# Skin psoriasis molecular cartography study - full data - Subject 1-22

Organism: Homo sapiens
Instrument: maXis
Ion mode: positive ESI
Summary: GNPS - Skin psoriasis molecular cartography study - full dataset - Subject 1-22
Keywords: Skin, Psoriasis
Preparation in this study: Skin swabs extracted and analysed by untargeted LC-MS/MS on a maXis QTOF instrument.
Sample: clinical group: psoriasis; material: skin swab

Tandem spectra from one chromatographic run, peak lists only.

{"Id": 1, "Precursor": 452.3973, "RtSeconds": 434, "mass": [89.0600, 133.0857, 177.1120, 195.1180, 221.1446, 239.1466, 435.3676, 436.3686, 437.3757, 452.3979], "rel": [4, 13, 7, 4, 3, 19, 100, 30, 5, 12]}

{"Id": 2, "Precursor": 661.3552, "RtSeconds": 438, "mass": [173.1254, 239.0955, 541.4061, 542.4101, 558.3974, 581.4018, 581.4696, 582.3990, 659.3341, 661.3590], "rel": [2, 2, 9, 5, 2, 2, 4, 2, 2, 100]}

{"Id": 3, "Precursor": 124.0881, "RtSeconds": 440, "mass": [107.0549, 124.0868], "rel": [1, 100]}

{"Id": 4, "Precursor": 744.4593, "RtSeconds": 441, "mass": [133.0875, 155.1067, 209.1467, 273.1909, 325.2824, 347.1738, 401.1642, 647.4651, 648.4730, 649.4937], "rel": [9, 9, 10, 9, 8, 8, 8, 100, 27, 10]}

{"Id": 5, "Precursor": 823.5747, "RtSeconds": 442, "mass": [115.0732, 277.2191, 349.2660, 387.2451, 531.3665, 563.3884, 766.5607, 821.4671, 821.5790, 823.5732], "rel": [4, 4, 4, 4, 4, 4, 4, 7, 4, 100]}

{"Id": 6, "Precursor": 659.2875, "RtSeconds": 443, "mass": [115.0736, 165.0903, 175.1319, 175.1485, 201.0918, 235.2129, 257.2057, 473.3144, 657.4307, 659.2850], "rel": [9, 9, 8, 10, 8, 9, 8, 8, 11, 100]}

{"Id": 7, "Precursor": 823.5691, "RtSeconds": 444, "mass": [89.0613, 117.0924, 189.0518, 227.0913, 240.1239, 243.1507, 249.1857, 305.1503, 820.6182, 823.5745], "rel": [3, 11, 3, 3, 3, 3, 3, 4, 4, 100]}

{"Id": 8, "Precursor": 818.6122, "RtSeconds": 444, "mass": [87.0423, 87.0740, 117.0893, 133.0837, 175.0967, 177.1111, 291.2090, 299.2878, 345.2054, 818.6161], "rel": [25, 14, 28, 22, 18, 13, 12, 16, 13, 100]}

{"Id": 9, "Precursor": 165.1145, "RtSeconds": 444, "mass": [124.0874, 165.1111], "rel": [100, 45]}

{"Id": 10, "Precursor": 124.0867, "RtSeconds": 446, "mass": [123.0773, 124.0357, 124.0860], "rel": [2, 18, 100]}

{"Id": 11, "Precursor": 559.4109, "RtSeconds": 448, "mass": [133.0905, 187.1128, 209.1139, 217.1496, 331.2059, 359.2375, 413.2886, 539.4255, 539.4561, 559.4191], "rel": [5, 4, 4, 4, 4, 4, 4, 4, 4, 100]}

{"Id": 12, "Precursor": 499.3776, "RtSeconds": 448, "mass": [97.0613, 175.1474, 187.1489, 189.1649, 191.1759, 227.1761, 249.1825, 439.3569, 448.3963, 497.3510], "rel": [27, 100, 25, 28, 34, 32, 43, 33, 31, 44]}

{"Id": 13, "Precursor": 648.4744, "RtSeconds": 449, "mass": [89.0646, 133.1062, 143.1159, 156.1044, 168.0397, 199.0791, 241.1683, 645.4376, 646.9600, 648.4739], "rel": [5, 4, 4, 6, 5, 3, 5, 5, 5, 100]}

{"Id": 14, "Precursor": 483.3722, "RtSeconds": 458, "mass": [95.0934, 157.1162, 184.1073, 189.1100, 223.1354, 245.0750, 340.2784, 481.3629, 481.3928, 483.3671], "rel": [26, 29, 28, 51, 24, 25, 29, 60, 49, 100]}

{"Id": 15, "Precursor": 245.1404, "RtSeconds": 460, "mass": [97.0992, 124.0809, 189.1227, 245.1366], "rel": [34, 19, 27, 100]}

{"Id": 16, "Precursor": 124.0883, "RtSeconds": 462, "mass": [123.0890, 124.0361, 124.0866, 124.1423], "rel": [12, 20, 100, 1]}

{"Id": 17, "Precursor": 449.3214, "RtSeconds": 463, "mass": [111.0448, 125.0570, 228.1868, 233.1498, 315.1808, 320.9768, 331.0694, 391.2255, 447.3186, 449.3245], "rel": [6, 4, 5, 5, 4, 5, 4, 4, 4, 100]}

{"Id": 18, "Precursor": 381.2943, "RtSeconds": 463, "mass": [121.1047, 123.0770, 187.1432, 236.1499, 237.0576, 239.1917, 254.9853, 271.1661, 319.1554, 381.2997], "rel": [12, 12, 14, 14, 12, 12, 14, 10, 12, 100]}

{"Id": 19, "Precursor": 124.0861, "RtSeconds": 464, "mass": [123.0911, 124.0363, 124.0640, 124.0869], "rel": [11, 16, 2, 100]}

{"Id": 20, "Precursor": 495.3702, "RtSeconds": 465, "mass": [87.0452, 125.0213, 173.1347, 175.1176, 223.1206, 339.2307, 347.1757, 382.2798, 452.3441, 495.3684], "rel": [29, 11, 13, 18, 14, 12, 11, 19, 16, 100]}

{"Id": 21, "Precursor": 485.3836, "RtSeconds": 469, "mass": [122.9412, 153.0889, 195.1366, 469.9722, 470.3626, 482.3774, 483.3041, 483.3489, 483.3776, 485.3836], "rel": [5, 5, 5, 5, 6, 7, 8, 6, 11, 100]}

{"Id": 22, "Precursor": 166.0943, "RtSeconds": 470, "mass": [120.0777, 120.0868, 124.0839], "rel": [65, 76, 100]}

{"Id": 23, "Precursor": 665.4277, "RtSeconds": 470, "mass": [89.0580, 137.0053, 211.0914, 229.1248, 233.1734, 351.2113, 391.3015, 643.5886, 663.4318, 665.4254], "rel": [10, 10, 25, 12, 11, 19, 12, 19, 24, 100]}

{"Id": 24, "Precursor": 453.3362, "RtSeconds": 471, "mass": [93.0664, 161.1365, 177.0922, 182.9398, 198.0857, 273.1831, 381.3262, 392.3146, 435.3487, 453.3305], "rel": [7, 9, 5, 11, 5, 5, 6, 6, 7, 100]}

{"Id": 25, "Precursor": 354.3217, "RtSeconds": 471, "mass": [89.0416, 95.0176, 97.0502, 101.0408, 155.1067, 313.2922, 314.2816, 331.3029, 332.3043, 354.3189], "rel": [7, 6, 6, 9, 6, 23, 6, 100, 29, 59]}

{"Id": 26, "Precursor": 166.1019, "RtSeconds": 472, "mass": [124.0857, 148.0835, 149.0650, 151.0108], "rel": [100, 39, 23, 26]}

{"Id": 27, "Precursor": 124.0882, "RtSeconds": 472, "mass": [97.1003, 107.0637, 124.0866], "rel": [2, 2, 100]}

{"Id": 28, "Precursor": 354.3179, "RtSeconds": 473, "mass": [114.0803, 147.0825, 195.0714, 275.2419, 313.2867, 331.3040, 332.3087, 333.3032, 349.3105, 354.3163], "rel": [7, 11, 7, 6, 23, 100, 32, 10, 11, 72]}

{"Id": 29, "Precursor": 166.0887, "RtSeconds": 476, "mass": [124.0857], "rel": [100]}

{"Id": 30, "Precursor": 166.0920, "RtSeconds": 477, "mass": [85.0415, 120.0798, 124.0869, 125.0907], "rel": [20, 18, 100, 8]}

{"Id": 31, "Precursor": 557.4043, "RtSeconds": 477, "mass": [83.0605, 129.0925, 210.1254, 263.1582, 266.2710, 313.2780, 539.4009, 554.4399, 555.4023, 557.4008], "rel": [11, 9, 6, 7, 8, 11, 8, 8, 11, 100]}

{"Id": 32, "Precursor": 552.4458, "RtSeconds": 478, "mass": [191.1050, 212.1387, 267.1198, 295.1892, 298.3380, 424.3038, 517.3298, 550.6289, 550.7248, 552.4481], "rel": [8, 11, 8, 6, 10, 6, 6, 100, 7, 21]}

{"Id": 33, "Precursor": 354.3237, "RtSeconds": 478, "mass": [95.0164, 101.0410, 107.0546, 131.0886, 147.0836, 313.2925, 331.3027, 332.3036, 333.3047, 350.3127], "rel": [10, 3, 4, 3, 3, 22, 100, 23, 3, 4]}

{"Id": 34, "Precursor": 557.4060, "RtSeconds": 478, "mass": [191.1009, 193.0836, 237.0583, 263.1751, 275.1163, 314.2765, 404.9630, 521.3798, 555.3695, 557.4075], "rel": [19, 20, 21, 18, 24, 24, 22, 52, 20, 100]}

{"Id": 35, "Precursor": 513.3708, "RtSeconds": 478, "mass": [123.0829, 207.0997, 208.2131, 232.1294, 241.1058, 250.1065, 297.2162, 453.3439, 511.1503, 513.3729], "rel": [10, 12, 13, 9, 12, 12, 25, 12, 10, 100]}

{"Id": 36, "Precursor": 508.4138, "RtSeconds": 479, "mass": [87.0430, 109.0998, 135.1152, 149.1004, 168.0425, 207.1401, 327.2141, 382.3315, 505.3712, 506.3600], "rel": [70, 60, 36, 43, 56, 51, 53, 49, 67, 100]}

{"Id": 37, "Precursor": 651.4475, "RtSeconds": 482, "mass": [113.0664, 117.0906, 184.0985, 250.2091, 365.1893, 395.2032, 477.3583, 579.2797, 649.4358, 651.4499], "rel": [8, 10, 7, 8, 7, 12, 8, 8, 22, 100]}

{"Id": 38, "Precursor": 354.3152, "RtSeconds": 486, "mass": [95.0147, 147.0862, 295.2800, 313.2916, 314.2944, 331.3029, 332.3058, 333.3098, 349.3120, 354.3171], "rel": [8, 7, 3, 10, 7, 100, 14, 3, 9, 77]}

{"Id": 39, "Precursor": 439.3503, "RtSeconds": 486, "mass": [148.1253, 149.1418, 163.1057, 189.1679, 191.1771, 193.2036, 205.1653, 215.1895, 233.0285, 399.2401], "rel": [93, 100, 83, 72, 77, 73, 83, 62, 73, 88]}

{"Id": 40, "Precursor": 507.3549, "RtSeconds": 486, "mass": [175.1320, 196.0950, 207.1368, 209.1181, 229.1427, 314.2495, 383.2927, 505.3492, 505.3826, 507.3607], "rel": [22, 16, 15, 15, 15, 16, 17, 47, 25, 100]}

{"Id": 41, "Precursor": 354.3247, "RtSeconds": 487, "mass": [95.0159, 131.0872, 135.0807, 230.1394, 313.2913, 314.2983, 331.3035, 332.3033, 349.3075, 350.3156], "rel": [7, 8, 8, 7, 14, 6, 100, 26, 16, 7]}

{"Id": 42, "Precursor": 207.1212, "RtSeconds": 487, "mass": [97.0768, 148.0933, 149.0566, 150.0740, 150.9941, 165.1138, 165.9983, 166.0935, 167.9148], "rel": [23, 24, 7, 11, 8, 100, 5, 25, 4]}

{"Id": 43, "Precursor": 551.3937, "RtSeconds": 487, "mass": [96.0529, 195.1396, 233.1994, 293.1709, 295.2014, 299.3405, 347.2345, 371.1098, 549.3734, 551.3903], "rel": [20, 14, 14, 16, 15, 14, 14, 15, 44, 100]}

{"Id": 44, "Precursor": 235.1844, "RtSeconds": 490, "mass": [86.0984, 176.0790, 202.1435], "rel": [79, 100, 76]}

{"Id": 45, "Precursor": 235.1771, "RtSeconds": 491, "mass": [86.0976, 101.0538, 230.1877, 235.1787], "rel": [19, 10, 3, 100]}

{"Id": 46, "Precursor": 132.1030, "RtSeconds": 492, "mass": [109.5134, 132.1024], "rel": [4, 100]}

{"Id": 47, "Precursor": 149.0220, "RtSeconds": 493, "mass": [121.0720, 149.0203], "rel": [8, 100]}

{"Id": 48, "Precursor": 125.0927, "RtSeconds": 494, "mass": [84.0470], "rel": [100]}

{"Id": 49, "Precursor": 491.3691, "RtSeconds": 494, "mass": [98.0674, 101.0671, 127.0808, 173.1137, 233.1163, 235.1306, 237.1512, 246.1275, 313.2466, 489.3524], "rel": [23, 45, 39, 31, 92, 35, 23, 22, 23, 100]}

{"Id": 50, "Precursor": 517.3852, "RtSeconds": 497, "mass": [90.9784, 145.1023, 233.1119, 261.1428, 356.3118, 403.2185, 416.3133, 483.2272, 515.3745, 517.3899], "rel": [12, 9, 10, 46, 9, 11, 10, 10, 18, 100]}

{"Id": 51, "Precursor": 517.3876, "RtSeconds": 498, "mass": [129.0876, 191.0826, 233.1230, 236.1374, 261.1426, 267.1624, 343.1581, 400.1268, 439.1121, 515.3767], "rel": [66, 88, 82, 61, 100, 68, 54, 62, 61, 92]}

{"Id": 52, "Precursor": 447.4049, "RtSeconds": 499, "mass": [101.0936, 111.1120, 117.0897, 164.0946, 199.1003, 255.2710, 256.2674, 313.3035, 445.2823, 447.3995], "rel": [43, 31, 64, 27, 27, 54, 33, 62, 30, 100]}

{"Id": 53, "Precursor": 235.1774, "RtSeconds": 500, "mass": [86.0959, 176.1247, 177.0772, 235.1802], "rel": [11, 4, 8, 100]}

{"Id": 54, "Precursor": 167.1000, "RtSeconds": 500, "mass": [121.0850, 124.0837, 125.0763, 125.0973, 150.0625, 167.1004], "rel": [25, 100, 59, 19, 12, 38]}

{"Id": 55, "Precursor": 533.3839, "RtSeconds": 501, "mass": [115.0749, 161.1282, 271.1979, 277.0692, 278.2521, 307.1092, 337.1740, 531.3616, 531.4323, 533.3819], "rel": [9, 10, 7, 8, 6, 8, 7, 10, 14, 100]}

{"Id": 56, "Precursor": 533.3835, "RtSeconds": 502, "mass": [111.1170, 125.1270, 190.8972, 221.1175, 255.2044, 269.2119, 331.9402, 338.8091, 373.2836, 531.3536], "rel": [80, 49, 58, 52, 100, 71, 51, 63, 61, 61]}

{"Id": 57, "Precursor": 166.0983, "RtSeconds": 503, "mass": [83.0571, 85.0371, 107.0131, 120.0787, 124.0856, 125.0705, 129.0116, 148.0854, 152.0585, 166.0958], "rel": [2, 1, 3, 2, 17, 2, 2, 9, 2, 100]}

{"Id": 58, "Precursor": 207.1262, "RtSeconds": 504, "mass": [124.0879, 148.0892, 160.0997, 165.1108, 166.0973, 166.1578, 167.0908, 191.0821, 207.1242], "rel": [7, 22, 6, 25, 13, 7, 4, 7, 100]}

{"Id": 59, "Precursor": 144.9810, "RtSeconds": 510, "mass": [99.0456, 103.0514, 103.9542, 104.0456, 121.9656, 124.0920, 131.9574, 144.9826], "rel": [14, 16, 9, 69, 86, 11, 9, 100]}

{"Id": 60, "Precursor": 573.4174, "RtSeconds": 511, "mass": [139.1458, 157.0848, 182.1349, 227.1331, 317.1740, 318.1726, 319.1922, 336.3183, 422.3988, 573.4108], "rel": [11, 19, 11, 10, 91, 22, 24, 9, 13, 100]}

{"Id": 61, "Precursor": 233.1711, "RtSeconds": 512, "mass": [176.0491, 190.1079, 208.1493, 231.1306], "rel": [92, 100, 25, 84]}

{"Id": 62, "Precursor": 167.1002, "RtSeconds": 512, "mass": [124.0850, 149.0705, 149.1302, 150.0598, 151.0183, 167.0977], "rel": [39, 18, 6, 21, 8, 100]}

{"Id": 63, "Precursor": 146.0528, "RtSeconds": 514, "mass": [103.9483, 104.0455, 121.9644, 123.9638, 130.0311, 133.9585, 146.0493], "rel": [20, 44, 100, 37, 26, 14, 4]}

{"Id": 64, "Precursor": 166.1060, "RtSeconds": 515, "mass": [107.0581, 124.0859, 148.0826, 150.9993], "rel": [25, 100, 22, 8]}

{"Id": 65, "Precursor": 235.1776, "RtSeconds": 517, "mass": [86.0994, 162.0472, 192.1197, 194.0876, 195.0859, 235.1798], "rel": [42, 3, 9, 10, 6, 100]}

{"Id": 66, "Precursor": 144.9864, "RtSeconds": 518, "mass": [103.9483, 104.0437, 117.9790, 121.9648, 131.9609], "rel": [5, 20, 8, 100, 6]}

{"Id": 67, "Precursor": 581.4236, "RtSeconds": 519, "mass": [104.0474, 107.0898, 161.0950, 213.1590, 232.0808, 269.0752, 395.3700, 412.9266, 478.3028, 563.4988], "rel": [34, 38, 27, 37, 48, 29, 100, 29, 34, 27]}

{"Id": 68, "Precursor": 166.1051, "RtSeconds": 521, "mass": [106.0795, 120.0821, 124.0868, 125.0718, 125.0845], "rel": [37, 17, 100, 30, 30]}

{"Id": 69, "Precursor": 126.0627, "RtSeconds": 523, "mass": [108.0609, 126.0658], "rel": [18, 100]}

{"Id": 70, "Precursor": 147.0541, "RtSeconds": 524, "mass": [104.0435, 123.9627], "rel": [62, 100]}

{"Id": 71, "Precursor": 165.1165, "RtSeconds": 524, "mass": [84.0423, 124.0897, 132.9986, 148.0876], "rel": [12, 100, 6, 6]}

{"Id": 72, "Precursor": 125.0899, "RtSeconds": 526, "mass": [123.6849, 124.0869, 125.0743, 125.0885], "rel": [1, 100, 14, 26]}

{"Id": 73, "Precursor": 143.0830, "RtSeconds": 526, "mass": [85.0385, 101.0702, 143.0810], "rel": [17, 100, 73]}

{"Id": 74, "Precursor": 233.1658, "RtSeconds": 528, "mass": [86.0953, 136.0516, 150.0683, 190.8927, 191.0927, 203.8947, 216.0004], "rel": [49, 67, 100, 29, 67, 32, 23]}

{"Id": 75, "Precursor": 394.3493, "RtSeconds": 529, "mass": [99.0415, 102.0711, 133.0955, 169.0827, 195.0194, 235.1716, 279.1431, 322.2679, 337.1830, 394.3446], "rel": [15, 37, 20, 17, 18, 22, 17, 29, 20, 100]}

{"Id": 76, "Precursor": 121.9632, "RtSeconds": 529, "mass": [103.9540, 121.9626], "rel": [53, 100]}

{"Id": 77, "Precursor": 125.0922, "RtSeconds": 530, "mass": [97.0787], "rel": [100]}

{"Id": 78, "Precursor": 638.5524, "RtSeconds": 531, "mass": [85.1029, 113.1317, 133.0889, 255.2729, 256.2724, 313.3055, 371.3505, 621.5242, 622.5435, 638.5557], "rel": [12, 11, 11, 20, 12, 20, 12, 23, 13, 100]}

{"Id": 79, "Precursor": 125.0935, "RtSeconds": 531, "mass": [107.0627], "rel": [100]}

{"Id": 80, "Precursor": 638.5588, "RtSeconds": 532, "mass": [113.0618, 117.0948, 195.1013, 255.2643, 292.2128, 313.3085, 331.2175, 621.5302, 622.5327, 638.5521], "rel": [13, 16, 15, 23, 14, 24, 15, 47, 16, 100]}

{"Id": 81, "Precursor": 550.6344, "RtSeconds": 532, "mass": [142.9344, 157.0817, 207.0993, 235.2018, 295.2758, 313.2787, 407.3085, 473.3334, 511.2802, 550.6268], "rel": [5, 6, 4, 6, 4, 5, 5, 5, 5, 100]}

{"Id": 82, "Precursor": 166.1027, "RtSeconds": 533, "mass": [121.1006, 124.0862, 125.0650, 150.0712], "rel": [27, 100, 29, 18]}

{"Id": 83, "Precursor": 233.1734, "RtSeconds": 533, "mass": [124.0840, 173.0367, 190.9071, 217.0456, 217.1016], "rel": [89, 82, 100, 64, 100]}

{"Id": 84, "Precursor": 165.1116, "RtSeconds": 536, "mass": [107.0586, 120.0828, 124.0883, 125.0649, 165.1129], "rel": [21, 18, 67, 20, 100]}

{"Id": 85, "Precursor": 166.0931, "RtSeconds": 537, "mass": [124.0861, 125.0857, 150.0696, 166.0962], "rel": [28, 9, 6, 100]}

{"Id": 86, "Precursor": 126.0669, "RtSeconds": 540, "mass": [85.0433, 126.0659], "rel": [8, 100]}

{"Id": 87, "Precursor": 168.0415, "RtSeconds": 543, "mass": [108.9950, 109.0429, 126.0690, 151.0087, 152.0023, 166.0997], "rel": [73, 76, 87, 82, 68, 100]}

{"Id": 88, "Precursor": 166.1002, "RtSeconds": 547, "mass": [85.0367, 93.9175, 107.0610, 109.0026, 120.0847, 124.0880, 166.0970], "rel": [3, 2, 9, 8, 6, 43, 100]}

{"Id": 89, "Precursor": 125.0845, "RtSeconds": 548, "mass": [123.9653, 124.0383, 124.0863, 124.1324, 124.1561, 125.0868], "rel": [2, 2, 100, 1, 1, 29]}

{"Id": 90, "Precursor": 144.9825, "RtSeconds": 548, "mass": [103.9587, 104.0428, 121.9658, 122.9723, 144.9814], "rel": [9, 90, 82, 15, 100]}

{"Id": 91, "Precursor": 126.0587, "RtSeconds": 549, "mass": [125.0882, 126.0655, 126.0914, 126.1085], "rel": [50, 100, 10, 12]}

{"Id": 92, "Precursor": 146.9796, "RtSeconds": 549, "mass": [88.9799, 104.0436, 119.0647, 123.9649, 129.0354, 130.0265, 133.9693, 146.9774], "rel": [11, 66, 18, 66, 32, 63, 36, 100]}

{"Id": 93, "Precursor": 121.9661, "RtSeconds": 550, "mass": [121.0734, 121.9610, 122.0567, 122.0963], "rel": [56, 51, 84, 100]}

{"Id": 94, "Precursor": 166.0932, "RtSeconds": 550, "mass": [124.0878, 125.0966, 148.0860, 166.0971], "rel": [17, 6, 7, 100]}

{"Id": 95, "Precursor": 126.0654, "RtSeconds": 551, "mass": [125.0835, 126.0308, 126.0680, 126.1573], "rel": [68, 10, 100, 3]}

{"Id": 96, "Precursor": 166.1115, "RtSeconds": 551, "mass": [122.0678, 124.0853, 125.0823], "rel": [19, 100, 24]}

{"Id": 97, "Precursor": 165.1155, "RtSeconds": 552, "mass": [120.0827, 124.0349, 124.0873, 141.0622, 148.0860], "rel": [27, 24, 100, 21, 31]}

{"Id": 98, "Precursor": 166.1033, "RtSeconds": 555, "mass": [107.0784, 124.0847, 125.0806], "rel": [18, 100, 24]}

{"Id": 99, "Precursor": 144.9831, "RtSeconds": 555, "mass": [85.0367, 103.9545, 104.0456, 121.9658, 122.0331, 122.1389, 130.0254, 131.9604, 144.9811], "rel": [5, 11, 25, 57, 2, 4, 7, 7, 100]}

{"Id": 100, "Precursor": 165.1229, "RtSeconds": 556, "mass": [96.0803, 103.0591, 120.0830, 124.0827, 125.0713], "rel": [54, 46, 65, 100, 44]}
